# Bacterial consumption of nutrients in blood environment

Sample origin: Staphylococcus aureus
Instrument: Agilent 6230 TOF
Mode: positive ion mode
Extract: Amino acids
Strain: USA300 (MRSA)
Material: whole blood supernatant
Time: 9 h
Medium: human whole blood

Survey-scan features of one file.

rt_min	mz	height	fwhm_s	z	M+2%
1.11	393.293	2.7e6	13	-	-
1.11	773.497	1.9e6	7	1	13
1.11	394.291	8.3e5	10	1	-
1.11	414.221	4.3e5	4	1	12
1.11	768.540	2.9e5	5	1	13
1.11	789.472	2.2e5	7	1	20
1.11	421.323	1.7e5	9	-	-
1.11	197.155	4.9e4	11	-	-
1.11	269.127	4.5e4	5	-	-
1.11	264.095	3.8e4	4	-	-
1.13	505.416	4.0e6	7	1	6
1.13	338.346	4.6e5	11	1	-
1.13	369.356	2.4e5	16	1	6
1.13	449.355	1.7e5	11	-	-
1.13	497.351	8.7e4	5	-	-
1.13	419.305	4.7e4	5	-	-
1.13	202.146	4.3e4	9	-	-
1.13	463.241	3.9e4	5	-	-
1.13	728.481	3.9e4	7	-	-
1.13	217.184	3.8e4	14	-	-
1.13	396.323	3.8e4	6	-	-
1.15	425.143	1.3e5	5	-	-
1.15	387.187	8.6e4	5	1	-
1.15	228.199	8.6e4	13	-	-
1.15	432.242	6.8e4	4	-	-
1.15	208.101	4.6e4	4	-	-
1.15	336.326	4.0e4	8	-	-
1.15	307.251	3.7e4	10	-	-
1.16	404.211	3.1e5	5	1	13
1.16	353.229	2.6e5	12	1	-
1.16	584.266	1.7e5	6	-	-
1.16	357.282	6.4e4	7	-	-
1.16	355.284	4.6e4	14	-	-
1.18	286.148	3.1e5	9	-	-
1.18	317.139	2.2e5	7	-	-
1.18	593.337	2.0e5	4	1	-
1.18	595.352	1.7e5	6	1	-
1.18	339.123	1.5e5	8	-	-
1.18	432.313	8.6e4	10	1	-
1.18	451.330	7.1e4	9	-	-
1.18	355.101	6.6e4	7	-	-
1.18	260.042	6.2e4	3	-	-
1.18	655.251	3.7e4	4	-	-
1.18	318.148	3.7e4	8	-	-
1.20	105.043	1.4e6	31	1	-
1.20	122.058	1.3e6	31	1	-
1.20	64.016	8.4e5	31	1	-
1.20	81.031	5.0e5	18	-	-
1.20	139.074	3.0e5	31	1	-
1.20	163.087	2.5e5	17	-	-
1.20	146.070	1.8e5	30	-	-
1.20	180.103	1.3e5	18	-	-
1.20	139.111	1.2e5	8	1	-
1.20	471.109	1.0e5	17	-	-
1.20	415.047	8.9e4	17	1	64
1.20	371.244	8.7e4	7	-	-
1.20	473.109	6.7e4	17	-	-
1.20	415.300	6.3e4	6	-	-
1.20	617.333	4.1e4	8	1	-
1.21	122.093	8.9e5	20	1	-
1.21	295.291	4.1e5	5	1	35
1.21	287.227	5.4e4	8	-	-
1.21	229.141	5.2e4	10	-	-
1.21	179.101	4.5e4	15	-	-
1.23	105.090	7.9e5	39	-	-
1.23	516.248	2.8e5	4	1	9
1.23	178.126	9.3e4	15	-	-
1.23	271.192	9.1e4	9	1	-
1.23	186.061	6.1e4	13	-	-
1.23	127.112	5.4e4	14	-	-
1.23	113.097	5.0e4	12	-	-
1.23	109.101	4.7e4	12	-	-
1.23	385.219	3.9e4	4	-	-
1.25	792.606	1.0e5	16	1	17
1.25	173.085	6.5e4	7	-	-
1.25	144.983	3.7e4	8	-	-
1.26	440.135	2.9e5	8	1	-
1.26	152.072	1.4e5	10	-	-
1.26	371.147	1.2e5	9	-	-
1.26	418.155	1.2e5	9	-	-
1.26	456.109	1.2e5	9	1	-
1.26	472.308	7.4e4	8	-	-
1.26	174.117	6.2e4	8	-	-
1.26	451.326	5.7e4	7	-	-
1.26	664.332	4.3e4	4	-	-
1.26	488.285	3.8e4	8	-	-
1.28	183.083	1.6e5	9	-	-
1.28	145.123	7.2e4	13	-	-
1.28	312.233	6.7e4	10	-	-
1.28	192.066	5.2e4	4	-	-
1.28	399.128	5.2e4	40	-	-
1.28	378.199	4.8e4	7	1	-
1.28	175.111	4.7e4	9	-	-
1.30	287.105	4.3e5	9	1	-
1.30	265.123	2.1e5	9	-	-
1.30	394.277	8.4e4	8	-	-
1.30	345.144	4.6e4	8	-	-
1.30	592.266	4.2e4	7	-	-
1.31	467.179	2.1e5	7	1	7
1.31	303.079	1.9e5	6	1	-
1.31	220.121	1.8e5	15	1	-
1.31	132.066	1.1e5	16	-	-
1.31	483.154	8.9e4	7	1	-
1.31	177.054	5.3e4	16	-	-
1.33	111.117	6.8e5	15	1	-
1.33	170.156	1.9e5	15	-	-
1.33	187.171	1.1e5	15	-	-
1.33	537.398	7.6e4	17	-	-
1.33	366.064	7.3e4	6	-	-
1.33	445.197	5.8e4	10	-	-
1.33	350.093	4.5e4	6	-	-
1.33	55.053	4.0e4	35	-	-
1.35	69.070	8.7e4	19	-	-
1.35	243.139	6.2e4	7	-	-
1.36	245.132	8.9e4	16	-	-
1.36	364.190	4.7e4	6	1	-
1.36	342.208	4.2e4	6	-	-
1.36	380.159	4.0e4	4	-	-
1.38	130.051	2.6e6	7	1	-
1.38	188.095	1.4e6	8	1	-
1.38	171.079	6.1e5	8	-	-
1.38	79.990	2.6e5	21	-	-
1.38	211.147	1.8e5	16	-	-
1.38	97.005	1.5e5	21	-	-
1.38	190.109	1.1e5	17	1	-
1.38	84.045	1.0e5	8	-	-
1.38	138.034	7.6e4	20	-	-
1.38	121.016	6.3e4	24	-	-
1.38	176.096	5.8e4	15	-	-
1.40	229.116	1.2e5	5	-	-
1.40	269.190	4.2e4	16	-	-
1.41	133.087	2.3e5	37	-	-
1.41	135.105	5.8e4	24	-	-
1.43	117.091	7.7e6	38	-	-
1.43	100.077	2.0e6	38	-	-
1.43	84.081	6.8e5	37	1	-
1.43	75.044	3.2e5	38	-	-
1.43	160.134	2.3e5	38	-	-
1.43	143.119	2.3e5	38	-	-
1.43	89.062	2.0e5	38	-	-
1.43	147.104	1.9e5	38	-	-
1.43	146.118	1.7e5	38	-	-
1.43	75.078	1.3e5	38	-	-
1.43	148.130	8.4e4	34	-	-
1.45	353.128	5.7e4	22	-	-
1.45	162.148	5.7e4	38	-	-
1.45	177.150	4.4e4	37	-	-
1.46	259.098	4.6e4	12	-	-
1.46	666.689	4.4e4	12	1	-
1.46	537.538	4.4e4	11	1	-
1.46	269.104	3.7e4	11	-	-
1.48	129.121	3.4e5	8	-	-
1.48	197.131	1.6e5	7	1	-
1.48	195.091	1.5e5	6	1	-
1.48	181.078	4.6e4	4	-	-
1.53	273.171	6.9e4	7	-	-
1.53	411.051	6.6e4	7	-	-
1.53	368.429	6.4e4	6	1	-
1.53	440.217	5.6e4	5	1	-
1.53	605.145	5.5e4	12	1	20
1.53	478.315	5.4e4	6	-	-
1.53	387.158	4.2e4	4	-	-
1.55	130.159	1.4e7	12	1	-
1.55	367.242	8.5e5	12	1	4
1.55	171.187	7.6e5	12	1	-
1.55	426.362	6.6e5	5	1	-
1.55	400.346	3.7e5	5	1	10
1.55	424.347	3.6e5	5	1	-
1.55	188.203	2.8e5	12	1	-
1.55	448.346	1.8e5	5	1	-
1.55	192.035	1.5e5	10	-	-
1.55	428.376	1.4e5	5	-	-
1.55	261.128	1.0e5	6	-	-
1.55	131.106	8.2e4	37	-	-
1.55	450.359	7.2e4	5	1	-
1.55	272.262	6.7e4	8	1	-
1.55	354.230	6.1e4	14	-	-
1.55	286.278	4.9e4	9	-	-
1.55	429.373	4.2e4	6	-	-
1.56	144.983	2.2e5	8	1	44
1.56	186.223	1.7e5	13	1	-
1.56	328.289	1.1e5	8	1	-
1.56	549.082	6.2e4	10	1	19
1.56	588.459	5.6e4	34	-	-
1.56	202.219	4.9e4	10	-	-
1.56	57.070	4.5e4	45	-	-
1.56	214.255	3.8e4	12	-	-
1.58	229.112	9.4e4	10	1	-
1.58	107.106	8.3e4	37	-	-
1.58	644.566	4.5e4	12	1	-
1.60	59.050	1.3e7	38	-	-
1.60	119.107	1.5e6	36	-	-
1.60	102.092	7.8e5	36	1	-
1.60	88.076	6.0e5	38	-	-
1.60	129.103	2.2e5	12	-	-
1.60	415.046	1.2e5	13	1	63
1.60	471.109	1.1e5	14	1	64
1.60	73.065	9.3e4	37	-	-
1.60	83.061	7.7e4	38	-	-
1.60	116.105	6.7e4	39	-	-
